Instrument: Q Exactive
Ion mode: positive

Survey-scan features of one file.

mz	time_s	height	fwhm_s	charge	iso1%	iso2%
207.113	266	2.1e5	16	-	-	-
149.060	266	1.8e5	22	-	-	-
596.185	266	1.5e5	22	-	-	-
176.175	266	1.5e5	21	-	-	-
463.158	266	1.4e5	28	-	-	-
197.092	266	1.3e5	64	-	-	-
645.223	266	1.3e5	16	-	-	-
129.109	266	1.2e5	19	-	-	-
650.210	266	1.2e5	28	-	-	-
313.175	266	9.5e4	82	-	-	-
625.247	266	8.1e4	9	-	-	-
129.144	266	7.2e4	16	-	-	-
101.071	266	6.9e4	30	-	-	-
111.081	267	3.9e5	24	-	-	-
296.114	267	3.7e5	34	-	-	-
368.099	267	2.8e5	33	-	-	-
617.149	267	2.5e5	21	-	-	-
178.118	267	1.7e5	31	-	-	-
546.163	267	1.4e5	27	-	-	-
171.103	267	1.3e5	30	-	-	-
155.045	267	1.2e5	36	-	-	-
129.099	267	1.2e5	10	-	-	-
573.161	267	9.7e4	19	-	-	-
128.108	267	7.9e4	15	-	-	-
371.315	267	7.1e4	9	-	-	-
140.079	269	3.3e5	25	-	-	-
158.090	269	2.7e5	24	-	-	-
556.189	269	1.8e5	24	-	-	-
205.051	269	1.7e5	49	-	-	-
145.030	269	1.6e5	52	-	-	-
167.083	269	1.5e5	15	-	-	-
227.085	269	1.2e5	43	-	-	-
460.154	269	1.0e5	13	-	-	-
663.099	269	9.7e4	34	-	-	-
815.696	269	9.4e4	61	-	-	-
557.166	269	9.0e4	24	-	-	-
353.116	270	2.2e5	60	-	-	-
199.116	270	2.1e5	25	-	-	-
174.107	270	1.9e5	24	-	-	-
627.212	270	1.5e5	22	-	-	-
512.142	270	1.5e5	57	-	-	-
600.216	270	1.4e5	22	-	-	-
168.090	270	1.2e5	16	-	-	-
420.201	270	1.1e5	21	-	-	-
114.073	270	1.1e5	22	-	-	-
248.170	270	9.9e4	112	-	-	-
811.299	270	9.6e4	9	-	-	-
497.032	270	9.0e4	43	-	-	-
98.077	270	8.9e4	19	-	-	-
575.177	272	2.5e5	28	-	-	-
190.086	272	1.5e5	24	-	-	-
398.151	272	1.3e5	19	-	-	-
152.108	272	1.2e5	22	-	-	-
227.139	272	9.9e4	34	-	-	-
138.092	272	7.2e4	94	-	-	-
585.203	273	4.3e5	19	-	-	-
378.083	273	3.8e5	37	-	-	-
217.140	273	3.3e5	22	-	-	-
118.065	273	2.0e5	22	-	-	-
567.193	273	1.4e5	33	-	-	-
295.118	273	1.2e5	30	-	-	-
539.199	273	1.1e5	22	-	-	-
91.054	273	1.1e5	21	-	-	-
173.110	273	1.0e5	15	-	-	-
382.079	273	1.0e5	37	-	-	-
375.072	273	9.9e4	40	-	-	-
346.076	273	8.7e4	79	-	-	-
425.129	273	7.8e4	31	-	-	-
240.142	273	7.2e4	43	-	-	-
454.118	273	7.0e4	19	-	-	-
146.118	273	6.7e4	10	-	-	-
282.118	275	3.8e5	63	-	-	-
558.164	275	3.3e5	27	1	33	-
430.125	275	3.2e5	51	-	-	-
660.237	275	1.4e5	39	-	-	-
180.095	275	1.3e5	13	-	-	-
377.087	275	1.1e5	34	-	-	-
350.088	275	1.0e5	33	-	-	-
166.144	275	8.8e4	22	-	-	-
380.099	275	8.8e4	12	-	-	-
176.092	275	8.2e4	12	-	-	-
658.144	275	8.2e4	40	-	-	-
217.071	275	7.7e4	49	-	-	-
237.170	275	7.4e4	9	-	-	-
290.123	275	7.2e4	13	-	-	-
284.060	275	6.7e4	9	-	-	-
152.071	275	5.9e4	28	-	-	-
176.106	276	2.2e5	16	-	-	-
202.090	276	9.0e4	28	-	-	-
590.189	276	8.7e4	21	-	-	-
577.176	278	2.7e5	34	-	-	-
460.087	278	9.9e4	30	-	-	-
155.057	279	4.4e5	45	-	-	-
510.212	279	1.2e5	22	-	-	-
354.103	279	9.6e4	57	-	-	-
447.091	279	9.4e4	51	-	-	-
227.103	279	7.6e4	24	-	-	-
181.084	279	6.8e4	12	-	-	-
224.076	281	1.9e5	152	-	-	-
84.509	281	1.1e5	18	-	-	-
